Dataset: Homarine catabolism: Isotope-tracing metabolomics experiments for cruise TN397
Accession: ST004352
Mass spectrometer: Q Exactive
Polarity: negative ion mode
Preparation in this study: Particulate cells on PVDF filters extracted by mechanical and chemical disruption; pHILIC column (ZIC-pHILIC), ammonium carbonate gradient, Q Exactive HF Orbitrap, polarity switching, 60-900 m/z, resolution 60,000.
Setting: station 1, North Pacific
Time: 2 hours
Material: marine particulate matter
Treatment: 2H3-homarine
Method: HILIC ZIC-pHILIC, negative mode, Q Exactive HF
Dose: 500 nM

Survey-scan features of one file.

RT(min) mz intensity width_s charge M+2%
11.58 140.9647 9.0e4 6 - -
11.58 318.0961 7.4e4 9 - -
11.58 101.0345 6.4e4 71 - -
11.59 99.0440 5.5e4 12 - -
11.59 95.0603 5.4e4 5 - -
11.59 143.0342 5.0e4 6 - -
11.61 157.0114 4.9e4 16 - -
11.63 71.0127 3.5e5 13 - -
11.64 61.0006 5.3e5 42 - -
11.64 91.0209 2.3e5 141 - -
11.64 134.9596 2.0e5 17 - -
11.64 152.9703 8.2e4 14 - -
11.64 108.0386 5.4e4 23 - -
11.64 160.0619 5.2e4 9 - -
11.64 199.1699 5.1e4 20 - -
11.66 122.0349 2.6e5 23 - -
11.66 84.0079 1.9e5 129 - -
11.66 150.9373 5.3e4 19 - -
11.66 116.0060 5.2e4 12 - -
11.66 124.0534 4.9e4 4 - -
11.67 61.0017 3.5e5 3 - -
11.67 212.9374 8.3e4 14 - -
11.67 156.9429 7.1e4 20 - -
11.67 77.9684 6.4e4 68 - -
11.69 96.9837 1.7e5 32 - -
11.69 292.8918 1.0e5 15 - -
11.69 211.9310 5.4e4 17 - -
11.70 173.9568 3.3e5 21 1 -
11.70 104.0342 1.8e5 6 - -
11.70 209.9338 1.3e5 19 - -
11.70 287.9118 5.5e4 8 - -
11.70 113.0233 4.5e4 16 - -
11.72 174.8891 8.5e4 4 - -
11.73 130.9563 8.9e4 30 - -
11.73 214.0482 8.0e4 6 - -
11.73 68.0242 5.4e4 16 - -
11.75 232.9245 4.4e5 16 - -
11.75 286.9122 2.9e5 15 - -
11.75 174.9541 2.1e5 20 - -
11.75 194.9054 1.9e5 62 - -
11.75 288.9092 1.5e5 15 - -
11.75 147.0290 1.2e5 11 - -
11.75 155.9461 1.1e5 17 - -
11.76 210.9313 5.2e5 24 - -
11.76 116.9275 3.0e5 114 - -
11.76 137.9396 1.9e5 21 - -
11.76 310.9023 1.9e5 16 - -
11.76 194.9393 1.0e5 15 - -
11.76 61.0270 1.0e5 38 - -
11.76 346.0562 8.0e4 19 - -
11.76 233.9242 7.6e4 14 - -
11.76 117.0910 6.6e4 71 - -
11.76 364.8893 4.9e4 12 - -
11.78 166.0536 4.6e5 117 - -
11.78 78.9657 7.0e4 28 - -
11.78 158.0464 6.9e4 7 - -
11.78 117.9276 4.5e4 29 - -
11.87 237.1242 1.1e5 61 - -
11.89 135.9441 3.9e5 87 - -
11.89 188.0563 9.1e4 6 - -
11.90 108.0386 8.4e4 5 - -
11.90 146.0351 8.2e4 26 - -
11.90 84.0272 7.0e4 58 - -
11.90 151.0617 6.6e4 9 - -
11.90 166.0615 6.5e4 41 - -
11.92 66.0085 3.4e5 6 - -
11.92 108.0192 2.2e5 8 - -
11.92 76.0028 1.1e5 19 - -
11.92 137.0459 4.8e4 28 - -
11.93 213.0735 1.0e5 6 - -
11.93 80.0107 4.3e4 10 - -
11.95 102.0549 3.5e5 6 - -
11.95 183.0670 6.4e4 26 - -
11.95 210.0783 5.8e4 30 - -
11.95 167.0569 5.5e4 17 - -
11.95 174.0778 4.6e4 18 - -
11.95 178.0616 4.4e4 19 - -
11.95 226.0182 4.1e4 16 - -
11.96 255.2331 1.4e5 124 - -
11.96 61.0360 7.8e4 47 - -
11.96 112.0393 4.9e4 69 - -
11.98 132.9933 6.8e4 9 - -
11.98 95.0602 4.1e4 13 - -
11.99 202.0030 7.9e4 16 - -
11.99 162.0777 5.7e4 30 - -
12.03 61.0368 6.5e4 9 - -
12.04 110.0349 3.3e5 55 - -
12.04 104.0243 7.8e4 26 - -
12.04 112.0141 4.9e4 23 - -
12.06 122.0349 3.2e5 18 - -
12.06 99.0188 2.6e5 44 - -
12.06 61.9981 1.1e5 115 - -
12.06 61.0046 8.3e4 19 - -
12.06 201.0777 6.5e4 27 - -
12.06 225.0891 5.8e4 6 - -
12.06 110.0237 5.3e4 39 - -
12.06 158.0463 5.0e4 25 - -
12.07 168.0271 1.7e5 15 - -
12.07 84.0191 1.1e5 34 - -
12.07 315.0812 6.3e4 9 - -
12.07 213.0880 5.6e4 11 - -
12.07 156.0558 5.0e4 12 - -
12.09 128.0343 5.4e5 16 - -
12.09 137.9396 1.8e5 58 - -
12.09 320.0113 1.2e5 12 - -
12.09 198.0781 1.1e5 8 - -
12.09 94.0035 1.0e5 10 - -
12.09 150.0300 7.6e4 17 - -
12.09 216.0889 6.9e4 20 - -
12.09 142.0401 6.0e4 7 - -
12.09 200.0937 5.5e4 46 - -
12.09 178.0615 5.0e4 8 - -
12.09 191.0932 5.0e4 13 - -
12.09 204.0885 5.0e4 21 - -
12.09 228.0888 5.0e4 24 - -
12.09 154.0615 4.6e4 6 - -
12.09 191.0565 4.5e4 9 - -
12.09 151.0505 4.1e4 15 - -
12.09 132.0294 4.0e4 7 - -
12.10 61.0012 3.0e5 6 - -
12.10 186.0252 1.4e5 16 - -
12.10 179.0568 5.4e4 26 - -
12.10 115.0291 4.9e4 26 - -
12.10 200.0571 4.1e4 6 - -
12.12 131.0354 3.7e5 20 - -
12.12 194.9964 8.2e4 13 - -
12.12 135.0666 8.1e4 18 - -
12.12 164.0458 7.6e4 20 - -
12.12 185.0827 7.2e4 6 - -
12.12 160.0620 6.6e4 29 - -
12.12 92.0324 5.5e4 26 - -
12.12 174.0665 5.3e4 12 - -
12.12 188.0573 5.1e4 23 - -
12.12 230.1048 5.0e4 4 - -
12.12 205.0727 4.5e4 10 - -
12.13 181.0136 1.2e5 16 - -
12.13 161.0825 8.2e4 37 - -
12.13 164.0821 7.8e4 26 - -
12.13 315.0690 5.7e4 9 - -
12.13 193.0727 4.8e4 4 - -
12.13 117.0447 4.7e4 7 - -
12.15 341.1090 4.2e5 13 1 -
12.15 115.0138 5.0e4 25 - -
12.15 91.0389 4.3e4 15 - -
12.16 377.0859 1.0e5 13 - -
12.16 379.0827 4.1e4 7 - -
12.18 143.0343 5.9e4 16 - -
12.19 317.0549 4.2e5 12 - -
12.19 61.0012 2.8e5 3 - -
12.19 215.0738 1.9e5 34 - -
12.19 93.0194 6.8e4 5 - -
12.19 103.0389 4.6e4 9 - -
12.19 116.0342 4.5e4 11 - -
12.19 93.0275 4.0e4 9 - -
12.21 210.0591 1.8e5 21 - -
12.21 61.0360 1.1e5 11 - -
12.21 141.0006 1.0e5 58 - -
12.21 68.0242 8.5e4 25 - -
12.21 96.0192 5.0e4 26 - -
12.22 112.9981 2.3e5 7 - -
12.22 235.9534 9.9e4 62 - -
12.22 112.0142 7.1e4 17 - -
12.22 152.9703 5.6e4 41 - -
12.22 128.0091 5.1e4 17 - -
12.22 157.0071 4.1e4 6 - -
12.26 87.0440 3.4e5 81 - -
12.26 214.0797 1.3e5 25 - -
12.26 226.9051 4.8e4 19 - -
12.27 157.0113 6.6e4 91 - -
12.27 124.0572 4.8e4 17 - -
12.29 93.0334 2.6e5 205 - -
12.29 232.9245 1.6e5 18 - -
12.29 161.0452 1.3e5 21 - -
12.29 174.0878 6.8e4 7 - -
12.29 78.9656 4.7e4 14 - -
12.29 212.9374 4.7e4 9 - -
12.29 151.0616 4.4e4 19 - -
12.29 99.0439 4.0e4 7 - -
12.30 87.0076 1.6e5 103 - -
12.30 61.0048 7.7e4 22 - -
12.30 107.0369 6.1e4 9 - -
12.30 194.9393 4.4e4 6 - -
12.32 131.0817 6.3e4 10 - -
12.35 143.1068 1.5e5 107 - -
12.35 171.1383 5.7e4 124 - -
12.36 95.9790 5.5e5 35 - -
12.36 61.0165 5.1e5 9 - -
12.36 130.9563 4.2e4 31 - -
12.38 76.9868 2.4e5 4 - -
12.38 61.0017 2.2e5 17 - -
12.38 135.0666 7.2e4 23 - -
12.38 158.0463 5.2e4 30 - -
12.38 167.0567 5.1e4 6 - -
12.38 146.0543 5.0e4 30 - -
12.39 122.0349 3.2e5 25 - -
12.39 119.0604 9.4e4 10 - -
12.39 228.0697 7.0e4 83 - -
12.39 135.9699 6.9e4 41 - -
12.39 183.0671 6.6e4 19 - -
12.39 115.0291 5.4e4 6 - -
